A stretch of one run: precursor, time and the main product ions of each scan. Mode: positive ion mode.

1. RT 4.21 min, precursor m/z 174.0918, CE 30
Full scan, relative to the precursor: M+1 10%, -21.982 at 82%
[174.0917,100];[146.0970,2]

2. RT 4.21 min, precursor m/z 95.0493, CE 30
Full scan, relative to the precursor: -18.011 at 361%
[95.0495,100];[67.0545,46]

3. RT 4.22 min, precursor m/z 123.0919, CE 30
[123.0917,100];[95.0603,7];[108.0685,2]

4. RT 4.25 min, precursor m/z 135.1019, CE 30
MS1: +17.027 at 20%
[125.0716,100]

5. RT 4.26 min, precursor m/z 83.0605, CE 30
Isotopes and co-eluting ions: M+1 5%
[83.0605,100];[56.0499,2]

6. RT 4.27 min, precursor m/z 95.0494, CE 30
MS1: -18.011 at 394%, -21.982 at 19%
[95.0494,100];[67.0545,54]

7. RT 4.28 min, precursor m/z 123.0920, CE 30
[123.0917,100];[82.0654,2]

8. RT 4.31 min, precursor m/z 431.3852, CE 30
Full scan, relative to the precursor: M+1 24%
[228.1980,100];[288.7625,95];[95.0855,88];[67.0547,87];[173.1330,86];[129.1463,84];[81.0703,78];[97.1011,76];[114.0914,73];[142.1803,71]

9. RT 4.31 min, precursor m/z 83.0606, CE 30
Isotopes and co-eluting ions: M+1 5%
[83.0605,100];[56.0499,2]

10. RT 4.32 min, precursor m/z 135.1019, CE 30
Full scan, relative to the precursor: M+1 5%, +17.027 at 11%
[125.0715,100];[73.0650,76];[83.9724,47];[85.0554,42]

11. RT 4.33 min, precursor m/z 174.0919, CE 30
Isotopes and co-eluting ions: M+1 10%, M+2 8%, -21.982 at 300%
[174.0919,100];[54.9880,1]

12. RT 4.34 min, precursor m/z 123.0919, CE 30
[123.0916,100];[80.0576,3];[79.0544,2]

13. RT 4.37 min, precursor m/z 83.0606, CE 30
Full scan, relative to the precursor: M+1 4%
[83.0606,100];[56.0498,2]

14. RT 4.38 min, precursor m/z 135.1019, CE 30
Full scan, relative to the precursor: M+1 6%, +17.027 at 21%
[125.0713,100];[66.0341,41];[80.0824,22]

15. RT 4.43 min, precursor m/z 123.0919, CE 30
[123.0918,100];[79.0543,4];[80.0576,3];[96.0811,3]

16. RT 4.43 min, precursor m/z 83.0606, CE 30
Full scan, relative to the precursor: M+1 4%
[83.0606,100];[56.0499,2]

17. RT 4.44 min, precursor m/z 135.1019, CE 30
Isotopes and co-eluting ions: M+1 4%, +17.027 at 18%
[117.9066,100];[125.0703,87];[72.0009,80];[59.9595,68]

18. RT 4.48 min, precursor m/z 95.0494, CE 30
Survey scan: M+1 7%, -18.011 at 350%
[95.0496,100];[67.0545,32]

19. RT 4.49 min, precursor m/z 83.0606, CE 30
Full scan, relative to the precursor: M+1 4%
[83.0606,100];[56.0499,2]

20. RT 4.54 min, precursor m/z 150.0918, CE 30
[150.0918,100];[91.0692,1]

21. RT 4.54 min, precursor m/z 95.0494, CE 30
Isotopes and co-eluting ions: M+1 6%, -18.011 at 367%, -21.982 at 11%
[95.0494,100];[67.0546,22]

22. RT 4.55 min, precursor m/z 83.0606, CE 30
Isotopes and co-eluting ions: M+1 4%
[83.0606,100];[56.0500,2]

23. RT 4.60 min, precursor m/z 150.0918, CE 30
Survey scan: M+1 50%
[150.0918,100];[150.0558,1];[150.1287,1];[150.0386,1]

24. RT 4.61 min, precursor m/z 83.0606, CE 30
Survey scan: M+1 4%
[83.0606,100];[56.0498,2]

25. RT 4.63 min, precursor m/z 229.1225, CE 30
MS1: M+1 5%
[184.0643,100];[104.1073,10]

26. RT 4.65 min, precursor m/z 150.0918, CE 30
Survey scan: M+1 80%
[150.0918,100];[122.0602,1]

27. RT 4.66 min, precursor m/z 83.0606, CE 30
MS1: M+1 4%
[83.0605,100];[56.0499,2]

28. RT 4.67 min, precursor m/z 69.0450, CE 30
[69.0449,100]

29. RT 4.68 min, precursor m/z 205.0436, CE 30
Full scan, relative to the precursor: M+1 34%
[163.0329,100];[205.0437,64];[164.0169,11]

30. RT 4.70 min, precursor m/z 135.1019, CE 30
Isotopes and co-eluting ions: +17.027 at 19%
[73.0648,100];[90.2725,60];[88.1433,56];[53.5755,49]

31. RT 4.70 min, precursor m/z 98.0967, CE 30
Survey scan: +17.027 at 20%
[98.0968,100];[70.0652,5]

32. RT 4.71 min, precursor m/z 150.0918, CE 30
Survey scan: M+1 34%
[150.0919,100];[150.0558,1];[150.0628,1]

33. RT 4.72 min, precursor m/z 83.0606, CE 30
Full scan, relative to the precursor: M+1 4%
[83.0606,100];[56.0499,2]

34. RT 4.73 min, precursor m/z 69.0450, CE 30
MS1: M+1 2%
[69.0450,100]

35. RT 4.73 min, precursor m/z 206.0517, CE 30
[206.0513,100];[164.0407,37];[165.0255,5];[188.0919,3];[163.0329,2]

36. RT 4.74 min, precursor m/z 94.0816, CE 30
[79.0419,100];[67.0545,99];[53.0391,93]

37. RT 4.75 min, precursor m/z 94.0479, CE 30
[67.0545,100];[79.0419,94];[53.0390,79]

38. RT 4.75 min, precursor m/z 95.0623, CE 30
[68.0578,100];[54.0423,80];[80.0451,79]

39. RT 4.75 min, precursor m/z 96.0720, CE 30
[96.0720,100];[69.0611,1];[54.0422,1]

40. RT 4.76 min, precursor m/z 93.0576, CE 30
[93.0576,100];[66.0467,10];[67.0420,5];[65.0389,1]

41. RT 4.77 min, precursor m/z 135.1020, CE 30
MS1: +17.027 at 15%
[132.9094,100];[52.7920,95];[108.7270,92]

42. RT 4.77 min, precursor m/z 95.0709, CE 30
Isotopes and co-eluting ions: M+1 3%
[95.0687,100];[68.0578,1];[80.0451,1]

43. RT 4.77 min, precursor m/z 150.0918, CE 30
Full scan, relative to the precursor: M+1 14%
[150.0918,100];[126.0553,1]

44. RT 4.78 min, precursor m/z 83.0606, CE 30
[83.0605,100];[56.0499,2]

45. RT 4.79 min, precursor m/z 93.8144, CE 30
[67.0545,100];[79.0419,99];[53.0390,73]

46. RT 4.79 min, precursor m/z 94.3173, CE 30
[67.0545,100];[79.0418,95];[53.0390,87]

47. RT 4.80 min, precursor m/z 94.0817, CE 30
[67.0545,100];[53.0390,81];[79.0419,71]

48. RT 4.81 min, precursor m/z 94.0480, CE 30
[67.0545,100];[79.0420,98];[53.0390,88]

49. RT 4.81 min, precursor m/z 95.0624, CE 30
[68.0578,100];[80.0451,83]

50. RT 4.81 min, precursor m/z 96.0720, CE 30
[96.0720,100];[96.0657,13];[96.0449,4]

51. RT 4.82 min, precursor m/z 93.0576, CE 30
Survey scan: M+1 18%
[93.0576,100];[66.0467,10];[67.0419,6];[65.0389,1]

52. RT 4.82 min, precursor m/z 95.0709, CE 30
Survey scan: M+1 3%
[95.0687,100];[68.0578,1];[54.0424,1];[80.0452,1]

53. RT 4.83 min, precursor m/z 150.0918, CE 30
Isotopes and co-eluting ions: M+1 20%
[150.0918,100];[126.0554,1]

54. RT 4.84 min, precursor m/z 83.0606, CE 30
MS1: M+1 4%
[83.0606,100];[56.0499,2]

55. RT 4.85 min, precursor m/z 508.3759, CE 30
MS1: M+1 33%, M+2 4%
[59.0608,100]

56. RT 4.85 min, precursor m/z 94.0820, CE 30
[53.0390,100];[79.0419,95];[67.0546,93]

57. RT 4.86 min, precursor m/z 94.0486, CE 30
[53.0391,100];[79.0418,93];[67.0545,87]

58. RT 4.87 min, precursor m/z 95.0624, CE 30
[68.0577,100];[54.0424,98];[67.0546,92];[80.0450,84]

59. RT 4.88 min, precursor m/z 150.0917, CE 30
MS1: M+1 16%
[150.0918,100];[150.1369,1];[150.0271,1]

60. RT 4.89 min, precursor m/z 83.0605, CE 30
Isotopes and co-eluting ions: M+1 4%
[83.0606,100];[56.0499,2]

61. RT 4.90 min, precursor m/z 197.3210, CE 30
[84.0446,100]

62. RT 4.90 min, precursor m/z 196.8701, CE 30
[84.0446,100]

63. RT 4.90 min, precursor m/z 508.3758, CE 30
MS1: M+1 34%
[59.0607,100]

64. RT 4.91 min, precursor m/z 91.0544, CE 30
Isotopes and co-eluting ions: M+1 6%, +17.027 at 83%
[91.0545,100];[65.0388,16]

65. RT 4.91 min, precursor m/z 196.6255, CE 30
[95.0857,100];[84.0445,98];[81.0701,90]

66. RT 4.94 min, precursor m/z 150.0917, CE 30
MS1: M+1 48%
[150.0917,100];[150.0276,1];[150.0546,1];[150.1261,1]

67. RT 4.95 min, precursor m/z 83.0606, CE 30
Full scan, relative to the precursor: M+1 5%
[83.0605,100];[56.0499,2]

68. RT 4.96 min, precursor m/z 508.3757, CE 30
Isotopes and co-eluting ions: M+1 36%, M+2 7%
[59.0607,100]

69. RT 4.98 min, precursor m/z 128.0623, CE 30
[128.0624,100];[112.1192,3];[83.0856,3];[68.0236,3]

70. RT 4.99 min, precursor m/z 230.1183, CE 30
[230.1181,100];[215.0946,4]

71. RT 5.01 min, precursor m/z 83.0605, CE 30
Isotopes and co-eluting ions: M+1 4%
[83.0606,100];[56.0499,2]

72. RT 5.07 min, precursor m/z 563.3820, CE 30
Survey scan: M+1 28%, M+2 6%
[114.0665,100]

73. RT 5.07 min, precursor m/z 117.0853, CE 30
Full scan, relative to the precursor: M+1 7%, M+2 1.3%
[117.0853,100];[89.0903,10];[107.1010,2];[75.0635,2]

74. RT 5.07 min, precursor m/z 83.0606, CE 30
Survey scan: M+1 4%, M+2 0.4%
[83.0605,100];[56.0499,2]

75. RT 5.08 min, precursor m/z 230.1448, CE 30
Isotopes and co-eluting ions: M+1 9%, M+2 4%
[117.0853,100];[114.0665,99];[215.0947,5]

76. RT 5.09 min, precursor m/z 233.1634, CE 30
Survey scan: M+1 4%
[117.0853,100]

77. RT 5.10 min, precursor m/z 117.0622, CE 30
[89.0903,100];[75.0634,18];[107.1010,6]

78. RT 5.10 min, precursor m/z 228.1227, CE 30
[114.0665,100];[115.0704,74];[200.1075,7]

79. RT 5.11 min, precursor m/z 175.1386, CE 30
[59.0607,100];[117.0854,7]

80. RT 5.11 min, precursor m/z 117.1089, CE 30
[89.0903,100];[107.1009,14];[75.0634,12]

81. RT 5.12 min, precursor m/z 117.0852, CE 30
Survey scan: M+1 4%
[117.0853,100];[89.0903,11];[75.0634,2];[107.1011,1]

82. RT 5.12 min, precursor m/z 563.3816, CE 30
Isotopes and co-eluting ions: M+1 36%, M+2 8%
[114.0665,100]

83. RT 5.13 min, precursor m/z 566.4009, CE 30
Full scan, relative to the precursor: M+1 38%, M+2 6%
[117.0853,100]

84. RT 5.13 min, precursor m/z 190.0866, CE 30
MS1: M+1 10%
[190.0867,100];[162.0920,1]

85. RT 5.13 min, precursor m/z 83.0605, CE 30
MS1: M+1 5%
[83.0605,100];[56.0499,2]

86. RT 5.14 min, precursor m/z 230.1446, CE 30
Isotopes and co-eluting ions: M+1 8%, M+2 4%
[117.0852,100];[114.0665,95];[215.0947,7]

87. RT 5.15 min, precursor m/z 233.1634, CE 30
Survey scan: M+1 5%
[117.0853,100];[160.0227,4]

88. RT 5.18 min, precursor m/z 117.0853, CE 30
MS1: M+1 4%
[117.0853,100];[89.0902,10];[75.0635,1];[107.1006,1];[58.9430,1]

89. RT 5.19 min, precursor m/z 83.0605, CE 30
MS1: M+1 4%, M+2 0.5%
[83.0605,100];[56.0498,2]

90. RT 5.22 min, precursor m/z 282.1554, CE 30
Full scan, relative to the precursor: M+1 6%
[108.0810,100];[216.1711,80]

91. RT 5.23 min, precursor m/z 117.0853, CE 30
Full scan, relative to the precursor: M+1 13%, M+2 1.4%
[117.0853,100];[89.0903,10];[107.1010,3];[75.0634,2];[72.0446,1]

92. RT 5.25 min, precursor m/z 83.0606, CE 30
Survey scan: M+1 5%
[83.0606,100];[56.0499,2]

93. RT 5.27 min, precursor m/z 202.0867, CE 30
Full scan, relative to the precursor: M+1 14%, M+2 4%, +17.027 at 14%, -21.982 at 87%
[202.0868,100];[202.1438,1]

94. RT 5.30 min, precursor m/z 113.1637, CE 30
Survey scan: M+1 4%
[70.0653,100];[96.0811,50];[94.8579,28];[68.0689,19]

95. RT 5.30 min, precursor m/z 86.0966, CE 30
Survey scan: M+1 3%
[86.0966,100];[69.0701,6]

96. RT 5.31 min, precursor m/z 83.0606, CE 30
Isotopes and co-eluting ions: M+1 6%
[83.0605,100];[56.0498,2]

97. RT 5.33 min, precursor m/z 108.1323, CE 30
[108.1323,100];[60.0811,11];[61.0874,7];[58.0655,1];[59.0733,1]

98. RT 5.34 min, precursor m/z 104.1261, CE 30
[60.0811,100];[58.0655,8]

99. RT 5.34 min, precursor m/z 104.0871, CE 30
[60.0811,100];[58.0655,8];[59.0733,3]

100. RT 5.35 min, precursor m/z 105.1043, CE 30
[61.0845,100];[60.0811,78];[59.0688,8];[58.0655,6]

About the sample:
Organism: Homo sapiens
Mass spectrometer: Thermo Q Exactive Plus Orbitrap
Study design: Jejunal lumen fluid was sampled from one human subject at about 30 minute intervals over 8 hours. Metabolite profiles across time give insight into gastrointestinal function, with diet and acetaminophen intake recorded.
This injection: material: jejunum lumen supernatant; time: time point 14; method: HILIC, positive mode; factor: Time point 14
Data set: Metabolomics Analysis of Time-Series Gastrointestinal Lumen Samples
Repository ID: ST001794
